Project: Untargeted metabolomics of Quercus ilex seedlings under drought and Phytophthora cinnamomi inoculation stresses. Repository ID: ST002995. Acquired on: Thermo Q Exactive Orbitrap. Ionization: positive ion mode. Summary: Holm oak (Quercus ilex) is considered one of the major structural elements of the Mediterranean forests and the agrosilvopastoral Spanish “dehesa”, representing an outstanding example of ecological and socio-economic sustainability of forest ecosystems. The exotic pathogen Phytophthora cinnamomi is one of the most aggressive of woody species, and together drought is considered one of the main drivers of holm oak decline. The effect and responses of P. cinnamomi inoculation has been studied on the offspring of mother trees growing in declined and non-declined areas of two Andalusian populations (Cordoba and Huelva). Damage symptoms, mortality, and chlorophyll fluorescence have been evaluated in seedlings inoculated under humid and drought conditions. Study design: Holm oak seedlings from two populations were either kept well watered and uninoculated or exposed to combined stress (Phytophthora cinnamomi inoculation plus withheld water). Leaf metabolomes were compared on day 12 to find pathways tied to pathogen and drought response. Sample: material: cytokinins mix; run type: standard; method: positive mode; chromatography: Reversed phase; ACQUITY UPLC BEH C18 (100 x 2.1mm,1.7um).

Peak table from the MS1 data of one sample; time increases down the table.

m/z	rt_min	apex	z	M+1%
163.1324	8.97	2.7e5	-	-
139.0750	8.97	1.8e5	-	-
267.2679	8.97	1.3e5	-	-
217.1431	8.97	1.3e5	-	-
278.9225	8.97	1.3e5	-	-
181.1584	8.98	1.8e5	-	-
130.0861	8.98	1.5e5	-	-
225.1456	8.99	9.9e5	-	-
107.0011	8.99	1.6e5	-	-
164.1277	8.99	1.5e5	-	-
171.9917	8.99	1.4e5	-	-
249.1820	9.01	1.2e6	-	-
313.2348	9.02	1.7e5	-	-
230.9657	9.02	1.3e5	-	-
181.1221	9.02	1.2e5	-	-
171.0987	9.04	1.9e5	-	-
168.0257	9.04	1.6e5	-	-
143.0691	9.04	1.4e5	-	-
196.0125	9.04	1.2e5	-	-
241.1768	9.05	6.6e5	-	-
251.1976	9.05	2.7e5	-	-
98.9611	9.05	2.0e5	-	-
298.9149	9.05	1.2e5	-	-
292.2244	9.06	2.7e5	-	-
225.1819	9.06	1.9e5	-	-
203.0587	9.06	1.4e5	-	-
201.1481	9.06	1.3e5	-	-
245.1743	9.08	5.6e5	-	-
85.9628	9.08	2.0e5	-	-
177.0910	9.08	1.6e5	-	-
123.0438	9.08	1.6e5	-	-
133.9590	9.08	1.3e5	-	-
267.1562	9.09	1.4e6	-	-
169.0464	9.09	1.7e5	-	-
97.0646	9.09	1.6e5	-	-
111.0551	9.09	1.5e5	-	-
211.1689	9.09	1.4e5	-	-
337.2345	9.10	1.9e5	-	-
263.1614	9.10	1.2e5	-	-
269.1719	9.12	1.2e6	-	-
265.1770	9.12	4.8e5	-	-
241.0288	9.12	1.9e5	-	-
257.1510	9.13	4.3e5	-	-
203.0524	9.13	2.0e5	-	-
229.1404	9.13	1.6e5	-	-
257.1356	9.13	1.3e5	-	-
331.1875	9.14	1.2e6	-	-
291.1946	9.14	3.5e5	-	-
283.2241	9.14	2.6e5	-	-
304.9326	9.14	1.7e5	-	-
227.9560	9.14	1.5e5	-	-
87.9602	9.14	1.5e5	-	-
148.0019	9.14	1.4e5	-	-
299.1614	9.16	8.7e5	-	-
337.0745	9.16	5.2e5	-	-
277.1794	9.16	5.1e5	-	-
336.2502	9.16	2.2e5	-	-
109.0759	9.16	1.8e5	-	-
265.9393	9.16	1.6e5	-	-
285.2034	9.17	3.9e5	-	-
183.1016	9.17	1.9e5	-	-
243.1201	9.17	1.5e5	-	-
130.0174	9.18	2.2e5	-	-
107.0012	9.18	1.8e5	-	-
89.9607	9.18	1.7e5	-	-
230.9659	9.18	1.5e5	-	-
139.0750	9.20	1.9e5	-	-
171.0737	9.20	1.9e5	-	-
71.9879	9.20	1.6e5	-	-
137.0959	9.20	1.5e5	-	-
239.1979	9.21	1.7e5	-	-
270.9100	9.21	1.6e5	-	-
201.0069	9.21	1.5e5	-	-
119.0853	9.22	9.9e5	-	-
261.1246	9.22	9.1e5	-	-
259.1900	9.22	7.1e5	-	-
271.1663	9.22	3.9e5	-	-
239.1427	9.22	3.3e5	-	-
211.1690	9.22	2.3e5	-	-
217.0680	9.22	1.8e5	-	-
143.0698	9.24	1.6e5	-	-
166.0643	9.24	1.5e5	-	-
257.1355	9.24	1.3e5	-	-
150.0178	9.24	1.3e5	-	-
455.2396	9.25	8.9e5	-	-
371.2763	9.25	2.7e5	-	-
237.1092	9.25	2.2e5	-	-
87.9602	9.25	1.9e5	-	-
160.9598	9.25	1.8e5	-	-
154.0470	9.25	1.5e5	-	-
163.1324	9.25	1.3e5	-	-
136.0756	9.25	1.2e5	-	-
219.1740	9.26	1.2e6	-	-
269.2083	9.26	8.2e5	-	-
245.1744	9.26	7.7e5	-	-
87.0439	9.26	2.2e5	-	-
185.0777	9.26	2.1e5	-	-
183.1740	9.26	2.1e5	-	-
210.0066	9.26	1.9e5	-	-
133.0291	9.26	1.7e5	-	-
297.2033	9.26	1.7e5	-	-
214.2525	9.26	1.6e5	-	-
115.0388	9.28	1.8e5	-	-
207.0986	9.28	1.4e5	-	-
181.1584	9.29	3.2e5	-	-
209.0780	9.29	2.4e5	-	-
415.3023	9.29	2.1e5	-	-
262.9067	9.29	2.0e5	-	-
459.3285	9.29	1.8e5	-	-
85.9628	9.29	1.6e5	-	-
253.2133	9.31	4.6e5	-	-
335.2188	9.31	2.9e5	-	-
237.0741	9.31	2.1e5	-	-
223.1298	9.32	2.0e5	-	-
230.9659	9.32	1.8e5	-	-
273.1457	9.33	7.0e5	-	-
195.1018	9.33	6.6e5	-	-
367.2449	9.33	4.9e5	-	-
283.1874	9.33	4.4e5	-	-
177.0909	9.33	2.6e5	-	-
200.2006	9.33	2.6e5	-	-
339.2502	9.33	1.6e5	-	-
217.1431	9.33	1.5e5	-	-
164.0011	9.33	1.4e5	-	-
281.2083	9.35	6.1e5	-	-
183.0269	9.35	1.8e5	-	-
116.9929	9.35	1.7e5	-	-
148.0020	9.35	1.7e5	-	-
306.2480	9.35	1.6e5	-	-
99.0803	9.35	1.6e5	-	-
223.0934	9.35	1.5e5	-	-
161.0958	9.36	5.3e5	-	-
267.1926	9.36	4.3e5	-	-
207.1741	9.36	3.3e5	-	-
201.0884	9.36	3.0e5	-	-
159.1165	9.36	3.0e5	-	-
183.0996	9.36	2.5e5	-	-
255.1927	9.36	2.5e5	-	-
225.9994	9.36	2.3e5	-	-
143.9504	9.36	2.2e5	-	-
365.2294	9.36	2.1e5	-	-
340.8930	9.36	1.9e5	-	-
299.1615	9.36	1.3e5	-	-
289.1770	9.37	1.3e6	-	-
116.9814	9.37	6.3e5	-	-
325.2346	9.37	1.7e5	-	-
251.1248	9.37	1.4e5	-	-
239.0885	9.39	2.7e5	-	-
129.9593	9.39	1.7e5	-	-
295.1875	9.40	2.9e5	-	-
327.2502	9.40	2.9e5	-	-
155.0535	9.40	2.7e5	-	-
267.1200	9.40	2.0e5	-	-
137.0595	9.40	2.0e5	-	-
120.0194	9.40	1.6e5	-	-
227.1250	9.40	1.6e5	-	-
149.0200	9.41	3.5e5	-	-
265.2133	9.41	2.7e5	-	-
309.2396	9.41	2.6e5	-	-
193.0830	9.41	2.1e5	-	-
287.1322	9.41	2.1e5	-	-
373.2055	9.41	2.1e5	-	-
124.0755	9.41	2.0e5	-	-
203.0587	9.41	1.8e5	-	-
164.1277	9.41	1.7e5	-	-
137.0248	9.41	1.6e5	-	-
150.0178	9.41	1.5e5	-	-
259.0661	9.41	1.5e5	-	-
104.1068	9.41	1.4e5	-	-
149.0056	9.43	9.1e5	-	-
291.2290	9.43	6.8e5	-	-
201.0729	9.43	1.9e5	-	-
139.0751	9.43	1.8e5	-	-
269.2472	9.44	4.4e5	-	-
109.0759	9.44	1.6e5	-	-
291.1927	9.45	4.0e5	-	-
107.0370	9.45	1.9e5	-	-
397.0953	9.47	1.3e6	-	-
372.2165	9.47	1.1e6	-	-
344.1852	9.47	1.0e6	-	-
381.1800	9.47	9.0e5	-	-
358.2005	9.47	7.0e5	-	-
297.0821	9.47	2.0e5	-	-
93.0545	9.48	1.2e6	-	-
683.3180	9.48	8.1e5	-	-
349.2703	9.48	3.0e5	-	-
337.2345	9.49	9.4e5	-	-
242.2836	9.49	7.6e5	-	-
385.2917	9.49	3.3e5	-	-
217.1432	9.49	3.3e5	-	-
407.2035	9.49	3.1e5	-	-
143.0696	9.49	2.4e5	-	-
341.2662	9.49	2.4e5	-	-
188.0914	9.49	2.1e5	-	-
71.9879	9.49	1.9e5	-	-
75.2840	9.51	1.2e6	-	-
347.1331	9.51	1.1e6	-	-
479.2603	9.51	9.8e5	-	-
379.1597	9.51	9.0e5	-	-
437.1151	9.51	8.5e5	-	-
285.1672	9.51	7.2e5	-	-
195.0653	9.51	6.9e5	-	-
340.2112	9.51	6.8e5	-	-
381.0835	9.51	6.5e5	-	-
354.2263	9.51	5.5e5	-	-
237.1112	9.51	4.1e5	-	-
293.9341	9.51	3.8e5	-	-
305.1568	9.51	2.6e5	-	-
235.0096	9.51	2.6e5	-	-
218.9939	9.51	2.3e5	-	-
153.0544	9.51	2.1e5	-	-
225.0906	9.52	1.3e6	-	-
195.1740	9.52	3.7e5	-	-
127.0747	9.52	2.8e5	-	-
189.0430	9.52	2.6e5	-	-
232.9171	9.52	1.9e5	-	-
217.0679	9.52	1.8e5	-	-
284.2663	9.53	2.2e5	-	-
117.9709	9.53	2.0e5	-	-
116.1068	9.53	2.0e5	-	-
350.2536	9.55	1.3e6	1	12
339.2498	9.55	6.9e5	-	-
153.1272	9.55	2.0e5	-	-
230.2474	9.55	1.6e5	-	-
365.2291	9.56	3.4e5	-	-
129.9593	9.56	2.1e5	-	-
151.1114	9.56	1.6e5	-	-
233.1467	9.56	1.6e5	-	-
214.2526	9.57	3.5e5	-	-
201.0063	9.57	2.5e5	-	-
228.2318	9.57	2.1e5	-	-
152.0459	9.57	1.9e5	-	-
133.0391	9.57	1.8e5	-	-
146.0026	9.57	1.7e5	-	-
296.2581	9.59	9.8e5	-	-
295.1666	9.59	7.3e5	-	-
280.2631	9.59	6.8e5	-	-
273.1845	9.59	6.5e5	-	-
293.1718	9.59	5.4e5	-	-
335.2186	9.59	2.1e5	-	-
283.2242	9.60	1.8e5	-	-
285.2419	9.61	6.2e5	-	-
374.3258	9.63	6.5e5	-	-
311.1259	9.63	6.4e5	-	-
271.2262	9.63	4.7e5	-	-
109.0644	9.63	2.5e5	-	-
131.1621	9.63	2.1e5	-	-
182.0286	9.63	1.6e5	-	-
291.2292	9.64	2.6e5	-	-
169.0465	9.64	2.3e5	-	-
247.1667	9.64	2.3e5	-	-
207.1740	9.64	1.9e5	-	-
71.9879	9.64	1.8e5	-	-
251.1247	9.65	1.9e5	-	-
269.2472	9.65	1.7e5	-	-
139.0751	9.65	1.6e5	-	-
367.2450	9.67	2.7e5	-	-
109.0759	9.67	1.8e5	-	-
262.9922	9.67	1.6e5	-	-
253.1771	9.68	2.6e5	-	-
209.0780	9.68	2.1e5	-	-
227.0886	9.68	1.9e5	-	-
166.9880	9.68	1.7e5	-	-
213.1846	9.69	5.2e5	-	-
225.1817	9.69	3.6e5	-	-
218.9939	9.69	1.7e5	-	-
339.2500	9.70	6.1e5	-	-
357.1464	9.70	2.4e5	-	-
169.0834	9.70	2.0e5	-	-
185.1062	9.70	2.0e5	-	-
377.2656	9.72	4.9e5	-	-
247.9739	9.72	2.1e5	-	-
246.9888	9.72	2.1e5	-	-
230.9658	9.72	1.8e5	-	-
168.9190	9.72	1.8e5	-	-
149.0056	9.73	9.0e5	-	-
280.2631	9.73	8.1e5	-	-
310.2368	9.73	7.6e5	-	-
255.2315	9.73	7.1e5	-	-
121.1010	9.73	4.3e5	-	-
255.1928	9.73	3.6e5	-	-
104.1068	9.73	1.8e5	-	-
97.1010	9.73	1.8e5	-	-
139.1116	9.75	7.6e5	-	-
113.0958	9.75	5.8e5	-	-
411.0931	9.75	5.6e5	-	-
291.1925	9.75	4.2e5	-	-
229.1405	9.75	2.6e5	-	-
304.9326	9.75	2.4e5	-	-
237.1821	9.75	1.9e5	-	-
167.1066	9.75	1.7e5	-	-
109.0627	9.76	2.2e5	-	-
100.9317	9.76	2.1e5	-	-
352.2814	9.77	7.6e5	-	-
349.2343	9.77	2.7e5	-	-
110.0598	9.77	2.4e5	-	-
111.1166	9.80	1.1e6	-	-
287.2214	9.80	9.6e5	-	-
225.1821	9.80	4.8e5	-	-
76.0755	9.80	2.1e5	-	-
98.9611	9.80	2.0e5	-	-
209.1897	9.80	1.8e5	-	-
116.9813	9.81	8.3e5	-	-
393.2604	9.81	5.4e5	-	-
143.1063	9.81	1.9e5	-	-
369.2422	9.81	1.9e5	-	-
293.1740	9.82	1.2e6	-	-
149.0058	9.82	1.0e6	-	-
367.2449	9.82	4.3e5	-	-
251.1978	9.82	2.5e5	-	-
269.2471	9.82	2.3e5	-	-
297.2781	9.82	2.0e5	-	-
156.0417	9.82	1.7e5	-	-
279.2295	9.84	3.9e5	-	-
166.9880	9.84	2.2e5	-	-
127.0751	9.84	2.2e5	-	-
300.2894	9.84	2.1e5	-	-
94.0649	9.84	2.0e5	-	-
401.2867	9.85	9.9e5	-	-
297.2033	9.85	7.7e5	-	-
168.9190	9.85	2.5e5	-	-
174.0814	9.85	2.0e5	-	-
317.2080	9.86	7.2e5	-	-
445.3129	9.86	7.1e5	-	-
116.9891	9.86	7.0e5	-	-
395.2760	9.86	6.0e5	-	-
365.3520	9.86	5.6e5	-	-
133.0391	9.86	2.5e5	-	-
305.2082	9.88	4.2e5	-	-
214.9884	9.88	2.0e5	-	-
270.9099	9.88	1.9e5	-	-
143.9504	9.89	2.2e5	-	-
187.0935	9.89	1.9e5	-	-
129.0907	9.89	1.8e5	-	-
169.0828	9.89	1.7e5	-	-
182.0285	9.89	1.6e5	-	-
327.2509	9.89	1.5e5	-	-
301.1264	9.90	2.2e5	-	-
133.0394	9.90	2.0e5	-	-
152.0457	9.90	2.0e5	-	-
107.0008	9.90	1.9e5	-	-
405.2603	9.92	8.2e5	-	-
392.3127	9.92	7.5e5	-	-
351.2497	9.92	3.9e5	-	-
161.9692	9.92	2.3e5	-	-
187.1326	9.92	1.7e5	-	-
164.0011	9.93	2.6e5	-	-
232.9171	9.93	1.9e5	-	-
371.1620	9.94	9.1e5	1	25
267.0324	9.94	1.8e5	-	-
377.3020	9.96	4.6e5	-	-
349.1807	9.96	4.3e5	-	-
237.0740	9.96	2.2e5	-	-
281.2470	9.97	5.7e5	-	-
270.3151	9.97	4.8e5	-	-
166.0641	9.97	2.4e5	-	-
300.2893	9.97	2.3e5	-	-
133.0393	9.97	2.1e5	-	-
203.0524	9.97	2.1e5	-	-
307.1893	9.97	2.1e5	-	-
225.9993	9.97	2.0e5	-	-
586.3153	9.98	8.3e5	1	39
569.2890	9.98	5.8e5	-	-
653.2412	9.98	3.5e5	-	-
293.2445	9.98	2.7e5	-	-
227.2000	10.00	5.5e5	-	-
223.1299	10.00	2.4e5	-	-
86.0598	10.00	2.3e5	-	-
319.2239	10.01	1.3e6	-	-
257.1355	10.01	2.1e5	-	-
151.0961	10.01	2.0e5	-	-
311.2187	10.02	6.7e5	-	-
329.1715	10.02	5.9e5	-	-
119.0602	10.02	2.2e5	-	-
265.2134	10.02	1.8e5	-	-
267.1926	10.04	6.2e5	-	-
228.2318	10.04	5.9e5	-	-
177.0909	10.04	2.0e5	-	-
323.2187	10.05	5.4e5	-	-
371.2761	10.05	2.9e5	-	-
100.9317	10.05	2.4e5	-	-
104.1067	10.05	2.1e5	-	-
300.9042	10.05	1.7e5	-	-
307.2239	10.06	1.3e6	-	-
116.9816	10.06	8.5e5	-	-
131.1622	10.06	2.5e5	-	-
85.0646	10.06	2.0e5	-	-
168.9190	10.06	1.9e5	-	-
98.9611	10.06	1.9e5	-	-
353.2657	10.08	1.3e6	-	-
285.2420	10.08	3.4e5	-	-
232.9171	10.08	2.4e5	-	-
320.2273	10.09	3.0e5	-	-
333.2758	10.10	1.3e6	-	-
181.0014	10.10	2.7e5	-	-
150.0179	10.10	2.2e5	-	-
367.3676	10.12	7.9e5	-	-
313.2732	10.12	6.8e5	-	-
133.0394	10.12	2.5e5	-	-
314.9309	10.12	2.3e5	-	-
